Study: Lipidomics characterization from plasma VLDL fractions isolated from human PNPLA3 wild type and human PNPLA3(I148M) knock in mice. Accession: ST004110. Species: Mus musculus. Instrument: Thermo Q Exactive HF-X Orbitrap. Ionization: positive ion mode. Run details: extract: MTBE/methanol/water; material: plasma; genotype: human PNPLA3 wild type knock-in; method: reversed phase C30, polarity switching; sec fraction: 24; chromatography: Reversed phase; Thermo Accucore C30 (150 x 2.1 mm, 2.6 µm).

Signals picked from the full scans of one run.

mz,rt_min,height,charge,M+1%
457.2771,22.23,1.9e5,-,-
287.1466,22.23,1.7e5,-,-
271.1764,22.23,1.6e5,-,-
267.1567,22.23,1.6e5,-,-
385.2926,22.23,1.5e5,-,-
295.2491,22.23,1.5e5,-,-
261.1961,22.23,1.4e5,-,-
301.1620,22.25,2.1e5,-,-
993.0682,22.25,2.0e5,-,-
263.0815,22.25,1.5e5,-,-
225.2073,22.25,1.5e5,-,-
381.3402,22.25,1.5e5,-,-
1071.9395,22.26,2.0e5,-,-
329.1569,22.26,1.6e5,-,-
272.1856,22.26,1.5e5,-,-
248.1352,22.28,2.7e5,-,-
255.2178,22.28,1.8e5,-,-
466.3769,22.28,1.7e5,-,-
886.8227,22.29,5.0e5,1,53
914.8528,22.29,3.3e5,-,-
561.5721,22.29,2.0e5,-,-
537.5053,22.29,1.9e5,-,-
577.5134,22.29,1.7e5,-,-
263.1864,22.29,1.7e5,-,-
239.1271,22.31,5.7e5,-,-
209.1536,22.31,4.1e5,-,-
673.6971,22.31,2.6e5,-,-
266.1964,22.31,2.1e5,-,-
591.5660,22.31,1.9e5,-,-
619.5965,22.31,1.5e5,-,-
577.5693,22.31,1.4e5,-,-
270.2426,22.32,6.9e5,-,-
493.4731,22.32,4.8e5,-,-
278.2688,22.32,4.6e5,-,-
393.3203,22.32,4.5e5,-,-
419.3154,22.32,4.2e5,-,-
687.5474,22.32,3.4e5,-,-
294.1550,22.32,3.2e5,-,-
364.3052,22.32,3.1e5,-,-
313.9960,22.32,3.0e5,-,-
211.1804,22.32,2.9e5,-,-
245.2262,22.32,2.8e5,-,-
361.0333,22.32,2.7e5,-,-
291.2536,22.32,2.6e5,-,-
663.6403,22.32,2.4e5,-,-
277.2017,22.32,2.3e5,-,-
302.2333,22.32,2.0e5,-,-
321.2643,22.32,1.9e5,-,-
295.2127,22.32,1.9e5,-,-
450.3372,22.32,1.9e5,-,-
343.1541,22.32,1.6e5,-,-
273.2575,22.33,6.8e5,1,23
333.2996,22.33,6.7e5,-,-
306.2718,22.33,6.3e5,-,-
201.1638,22.33,6.3e5,-,-
386.3778,22.33,6.3e5,-,-
217.1952,22.33,6.0e5,-,-
219.2107,22.33,5.9e5,-,-
649.5930,22.33,5.7e5,-,-
229.1945,22.33,5.3e5,-,-
261.2422,22.33,4.7e5,-,-
261.2575,22.33,4.0e5,-,-
723.5116,22.33,3.8e5,1,51
288.2764,22.33,3.5e5,-,-
509.4745,22.33,3.1e5,-,-
205.1951,22.33,2.9e5,-,-
221.2263,22.33,2.8e5,-,-
306.3000,22.33,2.8e5,-,-
381.1494,22.33,2.8e5,-,-
388.2540,22.33,2.6e5,-,-
771.6718,22.33,2.6e5,-,-
371.3153,22.33,2.5e5,-,-
408.3322,22.33,2.4e5,-,-
313.2883,22.33,2.4e5,-,-
714.6590,22.33,2.4e5,-,-
567.4912,22.33,2.2e5,-,-
311.2076,22.33,2.1e5,-,-
915.8563,22.33,1.9e5,-,-
310.3103,22.33,1.9e5,-,-
730.6579,22.33,1.8e5,-,-
701.7287,22.33,1.8e5,-,-
325.2595,22.33,1.8e5,-,-
212.1393,22.33,1.8e5,-,-
269.2106,22.33,1.7e5,-,-
522.5087,22.33,1.6e5,-,-
209.1648,22.33,1.6e5,-,-
212.1587,22.33,1.6e5,-,-
309.1534,22.33,1.5e5,-,-
791.6897,22.33,1.5e5,-,-
266.2227,22.33,1.5e5,-,-
563.5355,22.35,3.0e5,-,-
327.3015,22.35,2.6e5,-,-
446.3418,22.35,2.3e5,-,-
549.4814,22.35,2.2e5,-,-
222.1713,22.35,2.1e5,-,-
466.4055,22.35,2.0e5,-,-
201.0756,22.35,2.0e5,-,-
593.5696,22.36,2.3e5,-,-
1000.9025,22.36,2.0e5,-,-
329.2446,22.36,1.9e5,-,-
494.4766,22.36,1.6e5,-,-
328.2843,22.36,1.4e5,-,-
940.8681,22.38,3.2e5,-,-
938.8546,22.38,2.8e5,1,94
279.1583,22.38,2.6e5,-,-
262.0502,22.38,2.6e5,-,-
697.5895,22.38,2.4e5,-,-
360.1804,22.38,2.3e5,-,-
617.6347,22.38,1.9e5,-,-
757.6930,22.38,1.8e5,-,-
716.6306,22.38,1.7e5,-,-
354.2851,22.38,1.4e5,-,-
474.3903,22.39,5.8e5,1,32
944.8641,22.39,3.9e5,-,-
290.2337,22.39,3.5e5,-,-
679.6350,22.39,3.0e5,-,-
261.0657,22.39,2.5e5,-,-
381.3401,22.39,1.5e5,-,-
537.5250,22.41,3.2e5,-,-
982.8775,22.41,2.6e5,-,-
289.1620,22.41,2.2e5,-,-
248.1241,22.41,2.1e5,-,-
453.3976,22.41,1.5e5,-,-
911.7755,22.41,1.5e5,-,-
272.1855,22.41,1.4e5,-,-
1003.9027,22.42,1.6e5,-,-
829.7987,22.42,1.5e5,-,-
867.7773,22.44,3.6e5,1,54
990.8842,22.44,3.3e5,-,-
565.5569,22.44,2.5e5,-,-
875.7540,22.44,2.5e5,-,-
337.1043,22.45,3.5e5,-,-
365.1359,22.45,2.5e5,-,-
320.2558,22.45,1.9e5,-,-
765.7200,22.45,1.8e5,-,-
739.7034,22.45,1.6e5,-,-
266.1474,22.47,2.1e5,-,-
937.8205,22.47,1.7e5,-,-
226.1549,22.47,1.4e5,-,-
224.1500,22.47,1.4e5,-,-
245.1360,22.47,1.3e5,-,-
328.2540,22.48,4.2e5,-,-
215.0791,22.48,4.1e5,-,-
1049.1303,22.48,2.2e5,-,-
270.1423,22.48,2.1e5,-,-
457.2771,22.48,2.0e5,-,-
279.1441,22.48,1.8e5,-,-
571.4613,22.48,1.8e5,-,-
221.1757,22.48,1.5e5,-,-
350.2663,22.49,4.2e5,-,-
729.6563,22.49,3.6e5,-,-
272.1547,22.49,2.9e5,-,-
785.6889,22.49,2.7e5,-,-
751.6328,22.49,2.1e5,-,-
659.6028,22.49,2.0e5,-,-
311.1447,22.49,1.9e5,-,-
248.1120,22.49,1.8e5,-,-
210.0849,22.49,1.8e5,-,-
356.2852,22.49,1.7e5,-,-
496.3848,22.49,1.5e5,-,-
600.4685,22.49,1.4e5,-,-
685.4362,22.51,3.0e5,-,-
957.8676,22.51,2.4e5,-,-
745.7551,22.51,2.3e5,-,-
390.2978,22.51,2.2e5,-,-
265.1266,22.51,2.1e5,-,-
989.8623,22.51,1.9e5,-,-
311.2557,22.51,1.8e5,-,-
970.8830,22.51,1.6e5,-,-
773.7867,22.51,1.3e5,-,-
227.1002,22.53,4.1e5,-,-
911.8068,22.53,2.9e5,1,61
977.8864,22.53,2.8e5,1,88
542.4266,22.53,2.2e5,-,-
204.1239,22.53,2.1e5,-,-
415.3030,22.53,2.0e5,-,-
263.0815,22.53,1.6e5,-,-
304.1211,22.53,1.5e5,-,-
378.3212,22.53,1.5e5,-,-
310.2351,22.54,6.2e5,-,-
374.3028,22.54,4.3e5,-,-
329.1935,22.54,1.7e5,-,-
399.3084,22.56,3.3e5,-,-
215.1753,22.56,2.1e5,-,-
850.8231,22.56,1.9e5,-,-
413.2661,22.57,4.4e5,-,-
739.5718,22.57,3.6e5,-,-
283.2243,22.57,2.8e5,-,-
766.7180,22.57,2.1e5,-,-
295.2490,22.57,1.9e5,-,-
444.3236,22.57,1.8e5,-,-
331.2091,22.57,1.7e5,-,-
323.1824,22.57,1.5e5,-,-
694.6503,22.58,4.2e5,1,58
406.3291,22.58,3.9e5,1,38
943.8099,22.58,2.8e5,-,-
1155.1551,22.58,1.8e5,-,-
343.2241,22.58,1.7e5,-,-
263.1864,22.58,1.3e5,-,-
885.7886,22.60,2.5e5,1,60
